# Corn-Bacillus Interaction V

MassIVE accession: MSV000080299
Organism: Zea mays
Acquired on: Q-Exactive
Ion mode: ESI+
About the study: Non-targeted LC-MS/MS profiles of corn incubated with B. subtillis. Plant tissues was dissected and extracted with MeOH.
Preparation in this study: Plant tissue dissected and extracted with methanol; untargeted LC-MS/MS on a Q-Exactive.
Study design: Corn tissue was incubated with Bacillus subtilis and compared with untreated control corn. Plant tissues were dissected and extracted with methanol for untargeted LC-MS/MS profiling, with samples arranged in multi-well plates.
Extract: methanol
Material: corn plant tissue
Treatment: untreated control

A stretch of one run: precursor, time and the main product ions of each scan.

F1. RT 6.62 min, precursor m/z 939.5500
strong (>30%): 630.2275 629.2250 557.1981 556.1959
medium (5-30%): 662.2538 661.2513 631.2260 558.1968 498.1839 497.1815

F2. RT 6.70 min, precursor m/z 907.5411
strong (>30%): 629.2479 554.2251 553.2206
medium (5-30%): 907.5333 630.2471 628.2488 597.2311 555.2346 525.2278 219.1778

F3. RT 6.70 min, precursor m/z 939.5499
strong (>30%): 630.2273 629.2247 557.1978 556.1956
medium (5-30%): 662.2531 661.2507 631.2256 558.1967 498.1833 497.1815

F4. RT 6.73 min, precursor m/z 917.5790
strong (>30%): 917.5779 885.5524 639.2827 607.2550 580.2657 579.2612 565.2448 552.2725 504.2485 503.2444

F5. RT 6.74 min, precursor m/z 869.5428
strong (>30%): 802.5518 801.5487 593.2746 591.2607 521.3088
medium (5-30%): 869.5547 803.5568 592.2656 533.2540 522.3132

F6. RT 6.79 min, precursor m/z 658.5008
strong (>30%): 658.5018
medium (5-30%): 547.3779 546.3762 434.2513 227.0915
weak (<5%): 435.2550 416.2437 225.0789 181.0875 102.0681

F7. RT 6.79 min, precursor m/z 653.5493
strong (>30%): 282.1331 264.1227 192.1383
medium (5-30%): 283.1360 265.1261 236.1278 218.1176 190.1226 165.1276 163.1117

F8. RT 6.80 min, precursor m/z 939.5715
strong (>30%): 630.2275 629.2248 557.1979 556.1956
medium (5-30%): 683.3607 662.2546 661.2521 631.2258 558.1971 497.1816

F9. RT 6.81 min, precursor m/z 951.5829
strong (>30%): 951.5853 598.2383 597.2350
medium (5-30%): 919.5568 673.2847 672.2813 641.2623 580.2285 539.2274 538.2206

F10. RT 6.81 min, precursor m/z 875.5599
strong (>30%): 875.5649 597.2704 570.2802 569.2762 423.2176
medium (5-30%): 847.5929 596.2643 495.2482 424.2213 197.0835

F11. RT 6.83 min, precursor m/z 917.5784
strong (>30%): 885.5521 639.2821 607.2549 580.2650 579.2609 565.2451 552.2725 551.2654 521.2549 503.2441

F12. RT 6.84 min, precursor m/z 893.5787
strong (>30%): 893.5770 615.2790 614.2726 583.2539 582.2463 555.2592 541.2451 523.2343 495.2416
medium (5-30%): 496.2448

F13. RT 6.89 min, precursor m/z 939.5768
strong (>30%): 661.2588 630.2286 629.2264 557.1978 556.1958
medium (5-30%): 683.3613 662.2607 585.2477 558.1964 497.1817

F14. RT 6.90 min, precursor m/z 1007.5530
strong (>30%): 940.6039 939.6012 630.2298 629.2249 557.2000 556.1964
medium (5-30%): 683.3727 661.2634 558.2100 497.1884

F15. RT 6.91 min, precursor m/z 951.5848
strong (>30%): 951.5854 672.2797 598.2391 597.2345 538.2205
medium (5-30%): 919.5590 673.2837 641.2615 613.2673 539.2263

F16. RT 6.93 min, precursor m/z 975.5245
strong (>30%): 554.2245 553.2209
medium (5-30%): 908.5435 907.5315 629.2350 576.2150 575.2004 555.2372 525.2274
weak (<5%): 630.2507

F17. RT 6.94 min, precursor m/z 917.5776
strong (>30%): 885.5528 639.2822 608.2584 607.2552 589.2454 579.2648 552.2709 551.2656
medium (5-30%): 886.5565 503.2448
